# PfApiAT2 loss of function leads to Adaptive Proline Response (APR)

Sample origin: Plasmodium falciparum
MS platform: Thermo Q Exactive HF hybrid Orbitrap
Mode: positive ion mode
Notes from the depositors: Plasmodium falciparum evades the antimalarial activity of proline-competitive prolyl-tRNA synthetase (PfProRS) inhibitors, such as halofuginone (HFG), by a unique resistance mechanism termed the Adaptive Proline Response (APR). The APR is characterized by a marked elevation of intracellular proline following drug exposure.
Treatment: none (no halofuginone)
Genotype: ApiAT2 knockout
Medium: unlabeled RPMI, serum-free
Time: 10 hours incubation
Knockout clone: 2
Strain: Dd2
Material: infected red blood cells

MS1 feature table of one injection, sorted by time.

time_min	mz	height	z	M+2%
1.67	72.702	1.1e6	-	-
1.67	74.096	1.1e6	-	-
1.67	634.648	6.6e5	1	14
1.67	496.421	4.9e5	-	-
1.67	70.922	4.5e5	-	-
1.67	614.440	4.4e5	1	-
1.67	638.334	3.9e5	-	-
1.67	663.494	3.9e5	-	-
1.67	72.701	3.6e5	-	-
1.67	657.340	3.4e5	-	-
1.67	72.814	3.4e5	-	-
1.67	632.632	2.7e5	-	-
1.68	468.389	8.7e5	1	-
1.68	473.344	4.1e5	1	-
1.68	640.313	3.8e5	-	-
1.70	682.361	2.7e6	1	8
1.70	656.337	1.7e6	-	-
1.70	371.315	1.4e6	1	-
1.70	463.331	9.8e5	1	-
1.70	613.481	5.1e5	1	-
1.70	421.284	7.8e5	1	-
1.70	377.228	6.7e5	-	-
1.70	419.315	5.8e5	-	-
1.70	637.481	5.8e5	1	-
1.70	393.205	3.5e5	-	-
1.70	659.286	2.6e5	1	-
1.71	531.274	3.3e5	1	-
1.71	479.373	3.0e5	-	-
1.71	475.316	3.3e5	-	-
1.71	413.265	2.7e5	-	-
1.71	167.034	2.6e5	-	-
1.72	548.322	3.1e6	1	6
1.72	474.312	1.0e6	-	-
1.72	172.115	1.0e6	1	-
1.72	329.159	6.0e5	-	-
1.72	361.221	5.6e5	-	-
1.72	576.352	3.0e5	-	-
1.73	463.378	1.6e6	1	-
1.73	403.232	1.6e6	1	-
1.73	530.442	7.0e5	-	-
